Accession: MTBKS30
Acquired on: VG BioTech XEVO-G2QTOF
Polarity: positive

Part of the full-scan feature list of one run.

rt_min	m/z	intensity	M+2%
1.42	84.044	1.3e2	-
2.16	163.037	1.7e2	-
2.68	117.033	2.0e2	-
2.69	163.039	3.4e3	-
2.69	145.029	4.6e2	-
2.90	517.126	7.6e1	-
3.13	287.055	5.2e3	-
3.13	449.108	4.1e3	-
3.91	165.019	2.2e2	-
3.91	153.016	1.8e2	-
3.92	304.053	9.9e2	-
3.93	85.030	5.4e1	-
4.19	449.103	1.6e2	-
4.20	287.055	4.2e3	-
4.20	85.029	7.7e1	-
4.55	606.275	3.5e3	-
4.55	624.285	3.4e3	-
4.59	625.283	1.4e3	-
4.61	608.286	2.4e3	-
4.61	170.088	3.2e2	-
4.61	123.079	3.0e2	-
4.61	121.066	9.3e1	-
4.61	151.079	6.6e1	-
4.63	609.293	3.7e3	-
4.63	169.085	1.0e3	-
4.63	171.080	9.4e2	-
4.63	405.194	6.7e2	-
4.63	263.144	5.5e2	-
4.63	125.099	2.6e2	-
4.63	149.096	2.0e2	-
4.63	197.095	3.1e1	-
4.64	125.057	8.8e1	-
4.68	261.123	7.3e1	-
4.74	133.101	1.3e3	-
4.85	109.099	3.4e2	-
5.21	123.078	8.3e1	-
5.45	1202.457	9.9e2	19
5.45	485.255	5.4e2	-
5.45	468.247	1.4e2	-
5.47	169.085	1.2e3	-
5.47	584.229	1.6e2	-
5.47	1123.515	1.5e2	-
5.47	505.271	4.7e1	-
5.48	397.129	1.3e2	-
5.48	431.217	1.3e2	-
5.48	1204.491	1.2e2	-
5.48	1087.472	6.1e1	-
5.48	1042.576	4.2e1	-
5.50	449.229	1.9e2	-
5.50	1086.484	1.4e2	-
5.50	468.225	1.1e2	-
5.51	1201.463	1.8e3	-
5.51	503.266	9.1e2	-
5.51	583.223	5.7e2	-
5.51	1104.513	6.6e1	-
5.51	1086.445	3.8e1	-
5.52	1201.453	1.5e3	-
5.52	1203.444	2.4e2	-
5.52	565.208	8.6e1	-
5.52	1105.480	6.6e1	-
5.52	1183.454	4.0e1	-
5.59	547.199	4.1e1	-
5.63	125.100	2.4e1	-
5.72	423.295	7.0e2	-
5.72	157.101	9.4e1	-
5.74	406.275	8.2e1	-
5.79	434.241	1.3e2	-
5.83	169.086	1.4e3	-
5.83	381.134	2.1e2	-
5.83	1073.487	5.9e1	-
5.85	1172.470	2.0e2	-
5.85	488.272	1.6e2	-
5.85	1071.501	1.3e2	-
5.85	415.236	8.7e1	-
5.86	567.228	1.2e3	-
5.86	1169.466	9.2e2	-
5.86	451.250	2.7e2	-
5.86	337.171	1.1e2	-
5.86	1035.472	7.5e1	-
5.86	550.220	5.8e1	-
5.87	550.207	7.0e1	-
5.89	1036.488	5.9e1	-
5.89	1133.449	2.1e1	-
5.91	1036.449	4.2e1	-
6.72	169.090	4.9e1	-
6.89	123.081	2.4e2	-
10.91	224.164	1.4e2	-
11.38	607.292	8.4e3	-
11.66	149.929	1.3e2	-
11.68	108.903	6.1e1	-
11.78	106.902	6.1e1	-
11.84	108.908	3.7e1	-
11.84	149.928	1.4e2	-
12.02	149.925	6.0e1	-
12.06	106.905	3.8e1	-
12.07	147.930	2.4e2	-
12.11	149.930	2.2e2	-
12.22	147.930	1.5e2	-
12.29	108.903	8.7e1	-
12.37	106.905	6.0e1	-
12.51	149.931	1.8e2	-
12.56	147.932	1.8e2	-
12.61	149.929	1.7e2	-
12.98	97.967	6.4e1	-
13.62	113.964	3.7e1	-
